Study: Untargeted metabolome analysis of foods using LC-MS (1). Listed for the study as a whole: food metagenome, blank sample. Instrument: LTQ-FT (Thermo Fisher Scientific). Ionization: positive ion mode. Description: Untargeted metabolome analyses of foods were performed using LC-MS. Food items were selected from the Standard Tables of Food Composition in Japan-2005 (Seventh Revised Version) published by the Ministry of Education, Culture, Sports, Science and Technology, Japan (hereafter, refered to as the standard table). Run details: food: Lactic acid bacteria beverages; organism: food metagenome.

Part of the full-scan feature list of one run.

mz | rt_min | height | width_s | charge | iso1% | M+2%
576.097 | 15.85 | 1.4e5 | 15 | 1 | 24 | -
414.044 | 15.91 | 1.3e5 | 15 | - | - | -
576.097 | 18.65 | 2.7e5 | 18 | 1 | 27 | -
414.044 | 18.65 | 2.6e5 | 10 | - | - | -
738.148 | 18.65 | 2.0e5 | 13 | - | - | -
223.117 | 18.65 | 1.2e5 | 111 | 1 | 11 | -
588.061 | 18.71 | 1.2e5 | 15 | - | - | -
589.069 | 18.71 | 1.1e5 | 15 | - | - | -
258.109 | 18.71 | 9.0e4 | 19 | - | - | -
324.128 | 18.78 | 5.0e5 | 12 | - | - | -
488.175 | 18.84 | 2.3e6 | 16 | 1 | 25 | -
524.196 | 18.90 | 7.8e5 | 20 | 1 | 25 | -
182.081 | 18.90 | 1.2e5 | 12 | - | - | -
438.196 | 18.97 | 3.9e5 | 16 | 1 | 20 | -
474.217 | 19.05 | 7.3e5 | 18 | 1 | 20 | 5
312.164 | 19.05 | 1.3e5 | 18 | - | - | -
429.197 | 19.32 | 9.9e4 | 26 | 1 | 19 | -
549.301 | 19.37 | 9.7e4 | 16 | - | - | -
398.202 | 19.42 | 1.6e5 | 17 | 1 | 18 | -
254.161 | 19.80 | 9.3e4 | 18 | - | - | -
474.216 | 19.92 | 7.5e5 | 24 | 1 | 22 | 5
351.175 | 19.92 | 2.0e5 | 17 | 1 | 16 | -
312.164 | 19.92 | 1.6e5 | 24 | 1 | 18 | -
438.196 | 19.92 | 1.3e5 | 31 | 1 | 23 | -
307.101 | 20.62 | 1.4e5 | 29 | 1 | 15 | -
254.161 | 21.82 | 7.1e5 | 36 | 1 | 13 | -
1135.373 | 24.11 | 1.3e5 | 21 | 1 | 49 | 17
415.545 | 24.56 | 1.2e5 | 29 | 3 | 61 | -
684.281 | 24.92 | 1.1e5 | 16 | 1 | 30 | -
308.171 | 25.69 | 2.0e5 | 20 | 1 | 15 | -
519.265 | 26.18 | 1.4e5 | 28 | 2 | 45 | -
166.086 | 26.47 | 1.8e5 | 26 | 1 | 10 | -
438.238 | 26.95 | 9.8e4 | 27 | 2 | 52 | -
308.171 | 27.08 | 1.6e5 | 30 | 1 | 14 | -
588.297 | 27.45 | 9.8e4 | 24 | 1 | 27 | -
357.212 | 27.51 | 1.4e5 | 20 | 2 | 36 | -
589.281 | 28.02 | 9.6e4 | 20 | 1 | 33 | -
620.327 | 28.51 | 1.4e5 | 21 | - | - | -
620.077 | 28.51 | 1.1e5 | 28 | 2 | 100 | -
579.814 | 28.60 | 2.4e5 | 21 | - | - | -
579.563 | 28.60 | 1.6e5 | 21 | 2 | 97 | -
464.052 | 28.60 | 9.9e4 | 21 | - | - | -
539.050 | 28.60 | 9.8e4 | 20 | 2 | 83 | -
539.301 | 28.69 | 1.1e5 | 26 | - | - | -
449.223 | 28.93 | 2.2e5 | 24 | 3 | 71 | -
444.244 | 29.24 | 1.1e5 | 22 | 1 | 21 | -
545.292 | 29.46 | 2.6e5 | 23 | 1 | 29 | 8
563.779 | 29.54 | 3.9e5 | 18 | 2 | 62 | -
577.318 | 29.62 | 3.5e5 | 19 | 1 | 28 | -
775.381 | 29.78 | 2.1e5 | 19 | 1 | 42 | -
482.752 | 29.86 | 3.2e5 | 18 | 2 | 56 | -
964.497 | 29.86 | 3.2e5 | 18 | 1 | 52 | -
405.213 | 29.94 | 1.4e5 | 13 | 2 | 49 | -
344.697 | 30.08 | 1.8e5 | 16 | - | - | -
688.387 | 30.08 | 1.2e5 | 16 | - | - | -
517.609 | 30.27 | 1.2e5 | 16 | 3 | 88 | -
926.910 | 30.34 | 2.9e5 | 41 | 2 | 89 | -
656.324 | 30.34 | 1.3e5 | 50 | 1 | 35 | -
770.093 | 30.34 | 9.1e4 | 13 | - | - | -
802.444 | 30.41 | 1.4e6 | 16 | 1 | 45 | 13
401.726 | 30.41 | 1.1e6 | 16 | 2 | 46 | -
729.579 | 30.48 | 1.2e5 | 17 | 2 | 57 | -
583.864 | 30.48 | 9.1e4 | 17 | - | - | -
689.067 | 30.61 | 2.4e5 | 13 | 2 | 55 | -
551.455 | 30.61 | 1.7e5 | 13 | - | - | -
688.816 | 30.61 | 1.6e5 | 13 | 2 | 129 | -
551.657 | 30.61 | 1.1e5 | 13 | - | - | -
558.546 | 30.85 | 1.3e5 | 43 | 2 | 86 | -
558.797 | 30.93 | 1.4e5 | 47 | - | - | -
518.033 | 31.09 | 9.8e4 | 39 | 2 | 78 | -
518.283 | 31.17 | 1.1e5 | 63 | - | - | -
781.363 | 31.32 | 2.1e5 | 34 | 2 | 83 | -
926.911 | 31.39 | 9.5e5 | 14 | 2 | 84 | -
618.277 | 31.39 | 1.7e5 | 19 | 3 | 68 | -
340.684 | 31.39 | 1.1e5 | 14 | 2 | 38 | -
386.684 | 31.45 | 1.0e5 | 16 | - | - | -
692.974 | 31.58 | 1.7e5 | 25 | 3 | 85 | -
656.324 | 31.67 | 6.2e5 | 23 | 1 | 30 | 8
443.892 | 31.81 | 1.4e6 | 21 | 3 | 78 | -
540.757 | 31.81 | 2.8e5 | 26 | 2 | 54 | -
665.334 | 31.81 | 1.8e5 | 21 | 2 | 83 | -
333.171 | 31.81 | 1.4e5 | 26 | 2 | 37 | -
491.906 | 31.81 | 1.2e5 | 17 | 3 | 84 | -
502.736 | 31.89 | 2.6e5 | 17 | 2 | 47 | -
510.250 | 31.89 | 1.0e5 | 44 | 3 | 85 | -
333.422 | 31.89 | 9.7e4 | 17 | - | - | -
781.362 | 32.02 | 4.2e5 | 31 | 2 | 77 | -
459.732 | 32.25 | 1.3e5 | 31 | 2 | 50 | -
552.805 | 32.40 | 2.6e5 | 17 | 2 | 57 | -
926.911 | 32.46 | 1.4e5 | 21 | 2 | 95 | -
540.758 | 32.60 | 9.4e5 | 17 | 2 | 54 | -
360.841 | 32.60 | 2.4e5 | 17 | 3 | 54 | -
647.324 | 32.60 | 2.1e5 | 17 | 1 | 30 | -
378.705 | 32.67 | 2.0e5 | 22 | 2 | 44 | -
508.239 | 32.74 | 2.6e5 | 22 | 1 | 27 | -
552.805 | 32.81 | 6.3e5 | 22 | 2 | 61 | -
770.392 | 32.81 | 2.3e5 | 17 | 1 | 42 | -
530.282 | 32.81 | 1.6e5 | 17 | 2 | 56 | -
947.917 | 32.81 | 9.4e4 | 17 | 2 | 84 | -
781.362 | 32.89 | 1.5e5 | 17 | 2 | 84 | -
459.732 | 32.95 | 5.4e5 | 22 | 2 | 51 | -
504.279 | 32.95 | 1.3e5 | 31 | 3 | 71 | -
306.823 | 32.95 | 1.0e5 | 17 | 3 | 56 | -
623.267 | 33.11 | 1.6e5 | 18 | 1 | 32 | -
508.240 | 33.25 | 7.9e5 | 21 | 1 | 25 | 6
942.548 | 33.32 | 7.6e5 | 17 | 1 | 45 | 14
471.778 | 33.32 | 4.8e5 | 21 | 2 | 50 | -
205.097 | 33.32 | 3.6e5 | 21 | 1 | 12 | -
781.361 | 33.32 | 1.4e5 | 17 | 2 | 67 | -
378.705 | 33.39 | 8.6e5 | 16 | - | - | -
756.402 | 33.39 | 1.4e5 | 16 | - | - | -
498.795 | 33.52 | 1.1e5 | 17 | - | - | -
643.316 | 33.60 | 4.6e5 | 17 | 2 | 67 | -
660.350 | 33.60 | 1.6e5 | 17 | 2 | 66 | -
628.783 | 33.60 | 9.4e4 | 22 | 2 | 50 | -
1002.508 | 33.74 | 1.3e5 | 18 | 1 | 50 | -
390.752 | 33.97 | 1.7e6 | 18 | 2 | 39 | -
780.497 | 33.97 | 1.3e6 | 18 | 1 | 45 | 11
579.324 | 33.97 | 2.1e5 | 23 | 2 | 56 | -
620.314 | 34.05 | 1.1e5 | 18 | 2 | 59 | -
556.764 | 34.20 | 7.7e5 | 18 | 2 | 55 | -
492.753 | 34.27 | 1.9e5 | 28 | 2 | 45 | -
984.503 | 34.27 | 1.5e5 | 33 | - | - | -
757.771 | 34.27 | 1.2e5 | 19 | - | - | -
528.759 | 34.35 | 3.0e5 | 19 | 2 | 52 | -
451.174 | 34.35 | 1.6e5 | 34 | 1 | 22 | -
757.571 | 34.35 | 1.5e5 | 24 | - | - | -
757.369 | 34.35 | 1.3e5 | 24 | - | - | -
378.706 | 34.35 | 1.1e5 | 39 | 2 | 32 | -
725.160 | 34.43 | 3.0e5 | 24 | - | - | -
724.959 | 34.43 | 2.5e5 | 25 | 1 | 15 | -
725.361 | 34.43 | 2.4e5 | 24 | - | - | -
724.759 | 34.43 | 1.4e5 | 24 | 1 | 62 | -
725.561 | 34.43 | 1.4e5 | 24 | - | - | -
604.469 | 34.43 | 1.1e5 | 20 | - | - | -
539.288 | 34.43 | 1.0e5 | 20 | 2 | 56 | -
498.298 | 34.52 | 6.8e5 | 20 | 2 | 57 | -
692.749 | 34.52 | 4.3e5 | 25 | 1 | 6 | -
692.549 | 34.52 | 4.2e5 | 25 | 1 | 11 | -
692.949 | 34.52 | 2.9e5 | 25 | - | - | -
541.814 | 34.52 | 2.1e5 | 25 | 2 | 64 | -
692.349 | 34.52 | 1.9e5 | 25 | 1 | 52 | -
693.150 | 34.60 | 1.9e5 | 25 | - | - | -
660.139 | 34.68 | 5.3e5 | 25 | 1 | 6 | -
660.339 | 34.68 | 5.1e5 | 25 | - | - | -
660.540 | 34.68 | 3.8e5 | 25 | 1 | 4 | -
659.937 | 34.68 | 2.4e5 | 20 | 1 | 36 | -
660.739 | 34.68 | 2.1e5 | 25 | - | - | -
458.261 | 34.68 | 1.9e5 | 20 | 2 | 49 | -
569.291 | 34.68 | 1.5e5 | 25 | 1 | 31 | -
824.922 | 34.68 | 1.3e5 | 25 | 2 | 70 | -
627.728 | 34.77 | 3.8e5 | 20 | - | - | -
627.929 | 34.77 | 3.4e5 | 20 | - | - | -
628.129 | 34.77 | 2.9e5 | 20 | - | - | -
627.528 | 34.77 | 2.3e5 | 20 | 1 | 28 | -
628.329 | 34.77 | 1.3e5 | 20 | - | - | -
784.660 | 34.77 | 1.2e5 | 20 | - | - | -
784.409 | 34.77 | 1.0e5 | 20 | 2 | 77 | -
905.495 | 34.85 | 2.6e5 | 20 | 1 | 45 | -
595.318 | 34.85 | 2.4e5 | 15 | - | - | -
595.518 | 34.85 | 2.1e5 | 15 | - | - | -
747.888 | 34.85 | 2.0e5 | 30 | 2 | 52 | -
753.307 | 34.85 | 1.9e5 | 20 | 1 | 21 | -
579.804 | 34.85 | 1.3e5 | 24 | 2 | 45 | -
595.718 | 34.85 | 1.3e5 | 15 | - | - | -
747.636 | 34.85 | 1.2e5 | 30 | 2 | 137 | -
595.117 | 34.85 | 1.0e5 | 15 | - | - | -
563.292 | 34.93 | 1.1e5 | 20 | - | - | -
707.376 | 35.01 | 9.3e4 | 29 | 2 | 54 | -
504.920 | 35.09 | 3.8e5 | 34 | 3 | 87 | -
756.875 | 35.09 | 1.9e5 | 34 | 2 | 92 | -
700.830 | 35.17 | 4.1e5 | 24 | 2 | 68 | -
887.939 | 35.17 | 1.6e5 | 24 | 2 | 83 | -
740.829 | 35.17 | 1.1e5 | 24 | 2 | 83 | -
518.259 | 35.17 | 1.0e5 | 19 | 2 | 50 | -
484.236 | 35.25 | 3.1e5 | 19 | 3 | 80 | -
725.850 | 35.25 | 1.2e5 | 19 | 2 | 87 | -
736.817 | 35.34 | 1.6e5 | 24 | - | - | -
515.774 | 35.42 | 1.5e5 | 19 | 2 | 51 | -
898.451 | 35.42 | 1.2e5 | 19 | 1 | 46 | -
806.915 | 35.49 | 1.5e5 | 22 | 2 | 82 | -
751.330 | 35.49 | 9.6e4 | 23 | 3 | 121 | -
376.201 | 35.57 | 2.4e5 | 22 | 3 | 66 | -
563.799 | 35.57 | 1.2e5 | 22 | 2 | 65 | -
919.407 | 35.64 | 1.4e5 | 22 | 2 | 79 | -
542.798 | 35.64 | 1.3e5 | 18 | 2 | 51 | -
698.408 | 35.71 | 4.4e5 | 18 | 1 | 37 | 10
565.593 | 35.71 | 1.3e5 | 23 | 3 | 79 | -
522.578 | 35.79 | 1.6e5 | 18 | 3 | 89 | -
812.451 | 35.79 | 1.2e5 | 18 | 1 | 49 | -
655.792 | 35.79 | 9.4e4 | 18 | 2 | 63 | -
725.888 | 35.95 | 2.2e5 | 19 | 2 | 85 | -
246.170 | 35.95 | 1.7e5 | 28 | 1 | 14 | -
605.843 | 36.03 | 1.3e5 | 19 | - | - | -
1156.549 | 36.10 | 5.4e5 | 24 | 1 | 61 | 22
757.352 | 36.10 | 1.2e5 | 19 | 1 | 45 | -
578.777 | 36.18 | 1.1e6 | 24 | 2 | 54 | -
468.561 | 36.18 | 1.9e5 | 19 | 3 | 74 | -
940.476 | 36.18 | 1.8e5 | 19 | 1 | 48 | -
665.819 | 36.26 | 1.4e5 | 29 | 2 | 46 | -
625.307 | 36.43 | 3.2e5 | 24 | 2 | 42 | -
625.557 | 36.43 | 2.7e5 | 29 | - | - | -
625.056 | 36.43 | 2.1e5 | 29 | 1 | 34 | -
457.558 | 36.43 | 1.9e5 | 20 | - | - | -
541.820 | 36.43 | 1.3e5 | 25 | 2 | 56 | -
574.264 | 36.51 | 1.2e5 | 19 | 3 | 105 | -
428.232 | 36.51 | 9.7e4 | 24 | - | - | -
855.458 | 36.59 | 6.4e5 | 24 | 1 | 47 | 14
414.544 | 36.59 | 5.0e5 | 18 | 3 | 74 | -
584.794 | 36.59 | 3.9e5 | 23 | 2 | 39 | -
621.312 | 36.59 | 3.5e5 | 18 | 2 | 65 | -
585.045 | 36.67 | 3.3e5 | 23 | - | - | -
584.543 | 36.67 | 2.8e5 | 23 | 1 | 21 | -
756.317 | 36.67 | 1.9e5 | 18 | 1 | 38 | -
742.399 | 36.67 | 1.8e5 | 18 | 1 | 46 | -
520.247 | 36.67 | 1.5e5 | 14 | 3 | 74 | -
997.520 | 36.74 | 1.1e7 | 18 | 1 | 53 | 17
499.264 | 36.74 | 5.0e6 | 23 | 2 | 53 | -
526.223 | 36.74 | 2.0e5 | 18 | 2 | 46 | -
525.720 | 36.74 | 1.4e5 | 18 | - | - | -
1019.503 | 36.74 | 1.3e5 | 23 | - | - | -
1035.475 | 36.74 | 1.0e5 | 23 | - | - | -
544.281 | 36.82 | 4.9e5 | 19 | 2 | 35 | -
544.030 | 36.82 | 3.8e5 | 19 | 2 | 95 | -
658.341 | 36.82 | 3.0e5 | 19 | 1 | 34 | -
466.229 | 36.82 | 2.0e5 | 14 | - | - | -
725.037 | 36.82 | 1.2e5 | 19 | 3 | 132 | -
733.343 | 36.90 | 1.2e5 | 15 | 1 | 50 | -
395.733 | 36.90 | 9.0e4 | 19 | - | - | -
679.808 | 36.98 | 6.2e5 | 24 | 2 | 70 | -
856.441 | 37.22 | 2.4e6 | 23 | 1 | 45 | 13
826.431 | 37.22 | 2.5e5 | 19 | 1 | 40 | -
813.436 | 37.22 | 2.1e5 | 19 | 1 | 42 | -
651.838 | 37.22 | 1.5e5 | 19 | 2 | 69 | -
429.225 | 37.22 | 1.4e5 | 19 | - | - | -
636.290 | 37.45 | 2.9e6 | 19 | 2 | 64 | -
1271.581 | 37.45 | 5.2e5 | 19 | 1 | 61 | -
817.882 | 37.45 | 1.1e5 | 28 | 2 | 97 | -
563.785 | 37.53 | 8.6e5 | 19 | 2 | 58 | -
1126.563 | 37.53 | 5.5e5 | 19 | 1 | 61 | -
528.254 | 37.53 | 1.7e5 | 19 | 1 | 24 | -
1055.502 | 37.53 | 1.3e5 | 19 | - | - | -
414.543 | 37.53 | 9.6e4 | 19 | 3 | 69 | -
967.510 | 37.61 | 8.2e5 | 19 | 1 | 53 | -
484.258 | 37.70 | 2.5e5 | 24 | 2 | 45 | -
608.786 | 37.70 | 1.1e5 | 32 | 2 | 72 | -
998.504 | 37.78 | 1.0e6 | 19 | 1 | 54 | 16
499.755 | 37.78 | 3.1e5 | 19 | 2 | 48 | -
570.812 | 37.78 | 9.3e4 | 19 | - | - | -
663.351 | 37.93 | 4.5e6 | 17 | 2 | 73 | -
671.864 | 37.93 | 3.8e5 | 17 | 2 | 72 | -
1325.698 | 37.93 | 2.9e5 | 17 | 1 | 79 | -
477.790 | 37.93 | 1.1e5 | 22 | 2 | 54 | -
674.342 | 37.93 | 9.0e4 | 17 | 2 | 62 | -
595.956 | 38.00 | 1.1e5 | 31 | 3 | 114 | -
690.664 | 38.06 | 2.2e5 | 17 | 3 | 115 | -
857.863 | 38.15 | 1.4e5 | 18 | 2 | 75 | -
861.395 | 38.15 | 1.1e5 | 18 | 2 | 80 | -
377.145 | 38.22 | 2.2e5 | 19 | 1 | 17 | -
820.441 | 38.30 | 4.8e5 | 19 | - | - | -
585.324 | 38.30 | 4.4e5 | 19 | 1 | 30 | -
636.646 | 38.30 | 2.6e5 | 19 | 3 | 117 | -
548.779 | 38.30 | 1.2e5 | 19 | - | - | -
655.827 | 38.38 | 1.8e5 | 20 | 2 | 59 | -
978.562 | 38.46 | 3.2e5 | 15 | 1 | 49 | -
489.784 | 38.46 | 2.0e5 | 20 | 2 | 54 | -
582.629 | 38.54 | 6.3e5 | 15 | 3 | 105 | -
941.458 | 38.63 | 1.8e5 | 15 | 1 | 50 | -
648.346 | 38.71 | 1.3e6 | 20 | 2 | 70 | -
573.288 | 38.71 | 5.5e5 | 20 | 3 | 80 | -
859.429 | 38.71 | 4.1e5 | 20 | 2 | 85 | -
446.733 | 38.71 | 1.7e5 | 30 | 2 | 49 | -
661.330 | 38.88 | 2.3e5 | 56 | 3 | 108 | -
1026.470 | 38.88 | 1.3e5 | 20 | 2 | 113 | -
791.871 | 38.88 | 9.3e4 | 20 | 2 | 89 | -
695.810 | 38.96 | 5.3e5 | 20 | 2 | 71 | -
944.949 | 38.96 | 3.1e5 | 20 | - | - | -
691.822 | 38.96 | 1.4e5 | 15 | 2 | 76 | -
744.682 | 38.96 | 9.6e4 | 26 | 3 | 135 | -
684.393 | 39.05 | 2.5e5 | 20 | - | - | -
778.403 | 39.13 | 3.5e5 | 15 | 2 | 85 | -
519.271 | 39.13 | 3.4e5 | 20 | 3 | 77 | -
630.631 | 39.13 | 1.7e5 | 20 | 3 | 83 | -
413.678 | 39.13 | 1.3e5 | 15 | - | - | -
945.443 | 39.22 | 1.1e6 | 20 | 2 | 99 | -
690.664 | 39.22 | 2.1e5 | 21 | 3 | 106 | -
489.247 | 39.39 | 5.1e5 | 15 | 2 | 54 | -
636.646 | 39.47 | 1.8e5 | 20 | 3 | 106 | -
758.033 | 39.55 | 1.1e5 | 90 | 1 | 21 | -
680.805 | 39.64 | 1.1e5 | 20 | - | - | -
659.340 | 39.81 | 1.3e6 | 20 | 1 | 37 | -
753.341 | 39.89 | 3.1e6 | 19 | 2 | 75 | -
599.322 | 39.89 | 5.1e5 | 19 | 2 | 69 | -
761.854 | 39.89 | 2.8e5 | 14 | 2 | 84 | -
1197.638 | 39.89 | 1.8e5 | 19 | 1 | 62 | -
757.699 | 39.89 | 1.0e5 | 85 | - | - | -
525.267 | 39.97 | 1.6e5 | 19 | 1 | 29 | 36
605.351 | 40.05 | 1.1e6 | 19 | 1 | 31 | 6
645.305 | 40.13 | 1.1e5 | 20 | 2 | 66 | -
948.450 | 40.21 | 1.1e5 | 19 | 2 | 99 | -
796.857 | 40.45 | 1.1e6 | 19 | 2 | 83 | -
1042.957 | 40.45 | 2.7e5 | 19 | 2 | 111 | -
374.697 | 40.45 | 2.4e5 | 24 | 2 | 38 | -
805.872 | 40.45 | 1.4e5 | 19 | 2 | 64 | -
748.387 | 40.53 | 2.0e6 | 20 | 1 | 43 | 11
752.367 | 40.61 | 4.1e5 | 44 | 3 | 132 | -
765.847 | 40.61 | 3.0e5 | 15 | 2 | 83 | -
867.425 | 40.61 | 1.2e5 | 15 | 2 | 90 | -
611.388 | 40.70 | 3.2e5 | 19 | 1 | 34 | -
600.789 | 40.77 | 1.2e6 | 19 | 2 | 66 | -
453.246 | 40.77 | 2.4e5 | 19 | 2 | 49 | -
709.325 | 40.84 | 1.0e5 | 19 | - | - | -
961.928 | 40.92 | 3.6e5 | 19 | 2 | 88 | -
707.853 | 40.92 | 3.3e5 | 19 | 2 | 81 | -
810.405 | 40.92 | 1.2e5 | 19 | 2 | 92 | -
772.374 | 41.01 | 3.0e5 | 21 | 2 | 77 | -
789.344 | 41.01 | 2.2e5 | 26 | 1 | 49 | -
783.410 | 41.10 | 5.2e5 | 21 | 2 | 83 | -
786.900 | 41.10 | 2.2e5 | 21 | - | - | -
564.259 | 41.18 | 2.0e5 | 19 | 1 | 25 | -
832.749 | 41.18 | 1.9e5 | 45 | 3 | 148 | -
449.250 | 41.27 | 2.7e5 | 19 | - | - | -
591.670 | 41.27 | 1.6e5 | 27 | 3 | 111 | -
880.904 | 41.34 | 1.6e7 | 21 | 2 | 89 | -
889.417 | 41.34 | 2.6e6 | 21 | 2 | 97 | -
1174.543 | 41.34 | 7.9e5 | 17 | - | - | -
1174.877 | 41.34 | 7.9e5 | 12 | - | - | -
519.763 | 41.34 | 7.2e5 | 17 | 2 | 59 | -
1175.209 | 41.34 | 5.5e5 | 12 | - | - | -
605.578 | 41.34 | 5.1e5 | 17 | 3 | 69 | -
1180.216 | 41.34 | 3.9e5 | 12 | - | - | -
1180.551 | 41.34 | 3.3e5 | 12 | - | - | -
587.605 | 41.34 | 3.1e5 | 21 | 3 | 92 | -
907.863 | 41.34 | 2.7e5 | 21 | 2 | 84 | -
934.113 | 41.34 | 2.7e5 | 17 | - | - | -
1038.521 | 41.34 | 1.8e5 | 17 | - | - | -
891.897 | 41.34 | 1.8e5 | 12 | 2 | 79 | -
605.244 | 41.34 | 1.6e5 | 12 | - | - | -
600.253 | 41.34 | 1.4e5 | 21 | 3 | 110 | -
595.591 | 41.34 | 1.3e5 | 21 | 3 | 107 | -
907.361 | 41.34 | 1.1e5 | 12 | - | - | -
729.378 | 41.41 | 3.2e5 | 16 | 2 | 86 | -
884.957 | 41.41 | 2.2e5 | 30 | 2 | 105 | -
899.881 | 41.41 | 1.7e5 | 16 | 1 | 41 | -
881.219 | 41.41 | 1.2e5 | 21 | - | - | -
590.307 | 41.41 | 9.5e4 | 35 | 3 | 87 | -
626.828 | 41.46 | 1.8e5 | 16 | 2 | 63 | -
1079.612 | 41.53 | 4.8e5 | 30 | 1 | 59 | 21
691.348 | 41.53 | 2.6e5 | 16 | 2 | 76 | -
537.653 | 41.53 | 1.4e5 | 26 | 3 | 95 | -
603.794 | 41.53 | 1.0e5 | 18 | 2 | 68 | -
772.866 | 41.60 | 1.3e6 | 18 | 2 | 77 | -
540.308 | 41.60 | 6.4e5 | 31 | 2 | 60 | -
781.379 | 41.60 | 2.6e5 | 14 | 2 | 87 | -
876.460 | 41.76 | 9.4e5 | 24 | 1 | 40 | 15
875.950 | 41.76 | 3.9e5 | 19 | 1 | 50 | -
439.292 | 41.76 | 2.5e5 | 33 | 1 | 24 | -
584.637 | 41.76 | 1.5e5 | 19 | 3 | 56 | -
438.736 | 41.84 | 1.9e6 | 19 | 2 | 46 | -
483.634 | 41.84 | 2.4e5 | 19 | 3 | 92 | -
724.948 | 41.84 | 1.8e5 | 15 | - | - | -
797.370 | 41.92 | 9.7e4 | 18 | - | - | -
610.322 | 42.00 | 1.5e6 | 18 | 2 | 69 | -
545.800 | 42.07 | 3.4e5 | 19 | 2 | 68 | -
783.900 | 42.07 | 1.6e5 | 19 | 2 | 87 | -
785.407 | 42.07 | 9.9e4 | 19 | 2 | 60 | -
755.430 | 42.15 | 9.1e5 | 19 | 1 | 40 | 10
378.218 | 42.15 | 1.8e5 | 19 | 2 | 36 | -
763.860 | 42.23 | 3.0e5 | 19 | 2 | 83 | -
627.337 | 42.32 | 5.1e5 | 19 | 2 | 72 | -
732.718 | 42.32 | 9.5e4 | 14 | - | - | -
732.049 | 42.32 | 9.2e4 | 14 | - | - | -
715.844 | 42.40 | 2.0e6 | 18 | 2 | 71 | -
724.357 | 42.40 | 3.0e5 | 18 | 2 | 82 | -
940.490 | 42.47 | 9.5e4 | 28 | 2 | 102 | -
730.892 | 42.62 | 1.8e6 | 18 | 2 | 77 | -
661.849 | 42.62 | 5.4e5 | 18 | 2 | 73 | -
697.046 | 42.62 | 2.0e5 | 18 | 3 | 107 | -
557.806 | 42.62 | 1.4e5 | 18 | 2 | 77 | -
998.023 | 42.62 | 9.1e4 | 14 | 2 | 125 | -
670.854 | 42.69 | 5.2e6 | 19 | 2 | 77 | -
839.952 | 42.93 | 1.3e6 | 20 | 2 | 98 | -
560.638 | 42.93 | 2.5e5 | 20 | 3 | 60 | -
941.493 | 43.02 | 1.2e5 | 19 | 1 | 52 | -
649.867 | 43.10 | 1.3e6 | 19 | 2 | 74 | -
883.468 | 43.18 | 8.7e6 | 19 | 2 | 98 | -
589.315 | 43.18 | 1.7e6 | 19 | 3 | 96 | -
627.314 | 43.26 | 2.6e5 | 20 | 1 | 32 | -
944.503 | 43.26 | 1.0e5 | 24 | - | - | -
671.346 | 43.42 | 4.1e5 | 20 | 2 | 72 | -
816.948 | 43.42 | 2.0e5 | 20 | 2 | 93 | -
568.840 | 43.58 | 2.8e6 | 19 | 2 | 64 | -
787.436 | 43.58 | 3.0e5 | 47 | 1 | 42 | -
1136.676 | 43.58 | 1.8e5 | 19 | 1 | 70 | -
1170.050 | 43.58 | 1.4e5 | 19 | 2 | 117 | -
489.785 | 43.73 | 1.1e6 | 23 | 2 | 54 | -
978.563 | 43.73 | 9.6e5 | 28 | 1 | 55 | 15
840.444 | 43.73 | 2.9e5 | 18 | 2 | 102 | -
579.296 | 43.89 | 2.5e5 | 14 | 2 | 68 | -
883.960 | 43.97 | 1.7e6 | 19 | 2 | 104 | -
